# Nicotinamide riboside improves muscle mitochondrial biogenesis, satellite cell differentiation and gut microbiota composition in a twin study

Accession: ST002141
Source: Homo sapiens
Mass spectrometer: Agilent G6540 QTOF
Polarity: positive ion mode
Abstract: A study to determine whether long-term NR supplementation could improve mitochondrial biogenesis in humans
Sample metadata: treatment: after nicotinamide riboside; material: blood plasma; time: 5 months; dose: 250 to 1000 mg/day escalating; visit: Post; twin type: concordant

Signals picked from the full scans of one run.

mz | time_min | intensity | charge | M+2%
1011.637 | 1.48 | 9.6e2 | 1 | -
585.475 | 1.48 | 6.3e2 | - | -
1081.575 | 1.48 | 5.4e2 | - | -
186.124 | 1.48 | 4.6e2 | - | -
1279.912 | 1.48 | 3.9e2 | 1 | -
595.256 | 1.49 | 1.6e3 | 1 | -
283.238 | 1.49 | 8.8e2 | - | -
1035.638 | 1.49 | 5.2e2 | - | -
811.600 | 1.49 | 5.1e2 | - | -
1082.562 | 1.49 | 3.9e2 | - | -
290.285 | 1.49 | 3.8e2 | - | -
516.307 | 1.50 | 1.7e3 | - | -
506.325 | 1.50 | 1.0e3 | - | -
585.228 | 1.50 | 9.8e2 | - | -
540.306 | 1.50 | 8.8e2 | - | -
336.310 | 1.50 | 8.0e2 | - | -
312.157 | 1.50 | 5.4e2 | - | -
309.297 | 1.50 | 5.1e2 | - | -
532.281 | 1.50 | 5.0e2 | - | -
532.442 | 1.50 | 4.2e2 | - | -
834.606 | 1.50 | 3.9e2 | - | -
504.309 | 1.51 | 1.7e3 | - | -
1001.661 | 1.51 | 1.3e3 | 1 | -
333.300 | 1.51 | 8.6e2 | - | -
999.649 | 1.51 | 7.0e2 | - | -
574.317 | 1.51 | 6.1e2 | - | -
346.130 | 1.51 | 4.0e2 | - | -
480.306 | 1.52 | 1.3e3 | - | -
480.342 | 1.52 | 1.1e3 | - | -
268.105 | 1.52 | 6.8e2 | - | -
520.281 | 1.52 | 5.5e2 | - | -
119.087 | 1.52 | 3.8e2 | - | -
132.102 | 1.53 | 1.9e3 | - | -
640.318 | 1.53 | 1.3e3 | - | -
226.178 | 1.53 | 8.3e2 | - | -
813.009 | 1.53 | 5.0e2 | - | -
289.293 | 1.53 | 4.7e2 | - | -
243.136 | 1.53 | 4.7e2 | - | -
440.379 | 1.53 | 4.7e2 | - | -
319.282 | 1.53 | 4.5e2 | - | -
325.200 | 1.53 | 3.9e2 | - | -
154.061 | 1.54 | 1.6e3 | - | -
339.346 | 1.54 | 1.4e3 | - | -
159.028 | 1.54 | 1.2e3 | - | -
664.458 | 1.54 | 9.5e2 | - | -
351.329 | 1.54 | 8.0e2 | - | -
615.485 | 1.54 | 5.8e2 | - | -
156.112 | 1.54 | 4.8e2 | - | -
688.518 | 1.54 | 4.3e2 | - | -
213.194 | 1.54 | 4.1e2 | - | -
659.518 | 1.54 | 4.0e2 | - | -
72.080 | 1.54 | 3.8e2 | - | -
229.197 | 1.55 | 5.2e2 | - | -
391.283 | 1.55 | 4.9e2 | - | -
209.163 | 1.55 | 4.4e2 | - | -
395.359 | 1.56 | 1.0e3 | - | -
117.068 | 1.56 | 6.6e2 | - | -
365.347 | 1.56 | 5.4e2 | - | -
985.625 | 1.56 | 4.0e2 | - | -
251.157 | 1.56 | 3.8e2 | - | -
963.640 | 1.57 | 2.0e3 | 1 | -
305.197 | 1.57 | 1.9e3 | - | -
170.060 | 1.57 | 1.8e3 | - | -
226.160 | 1.57 | 1.2e3 | - | -
506.266 | 1.57 | 1.1e3 | - | -
935.612 | 1.57 | 1.0e3 | - | -
742.478 | 1.57 | 1.0e3 | - | -
815.003 | 1.57 | 4.2e2 | - | -
245.193 | 1.57 | 3.8e2 | - | -
142.066 | 1.58 | 1.8e3 | - | -
269.127 | 1.58 | 1.7e3 | - | -
251.184 | 1.58 | 4.2e2 | - | -
141.101 | 1.58 | 3.8e2 | - | -
381.338 | 1.59 | 5.1e2 | - | -
181.169 | 1.59 | 4.9e2 | - | -
364.311 | 1.59 | 4.6e2 | - | -
150.127 | 1.59 | 4.5e2 | - | -
464.283 | 1.60 | 8.2e2 | - | -
262.253 | 1.60 | 6.9e2 | - | -
359.124 | 1.60 | 4.2e2 | - | -
645.503 | 1.60 | 4.2e2 | - | -
280.238 | 1.60 | 3.9e2 | - | -
391.342 | 1.61 | 7.1e2 | - | -
466.292 | 1.61 | 4.8e2 | - | -
290.160 | 1.61 | 4.6e2 | - | -
364.140 | 1.61 | 4.3e2 | - | -
148.112 | 1.61 | 4.2e2 | - | -
322.212 | 1.62 | 1.9e3 | - | -
116.105 | 1.62 | 6.1e2 | - | -
279.132 | 1.63 | 1.2e3 | - | -
540.365 | 1.63 | 6.7e2 | - | -
239.148 | 1.63 | 5.2e2 | - | -
211.143 | 1.63 | 4.2e2 | - | -
59.072 | 1.64 | 1.6e3 | - | -
58.065 | 1.64 | 9.0e2 | - | -
254.117 | 1.64 | 6.7e2 | - | -
454.329 | 1.64 | 6.6e2 | - | -
136.051 | 1.64 | 5.1e2 | - | -
343.992 | 1.64 | 3.8e2 | - | -
292.155 | 1.65 | 7.6e2 | - | -
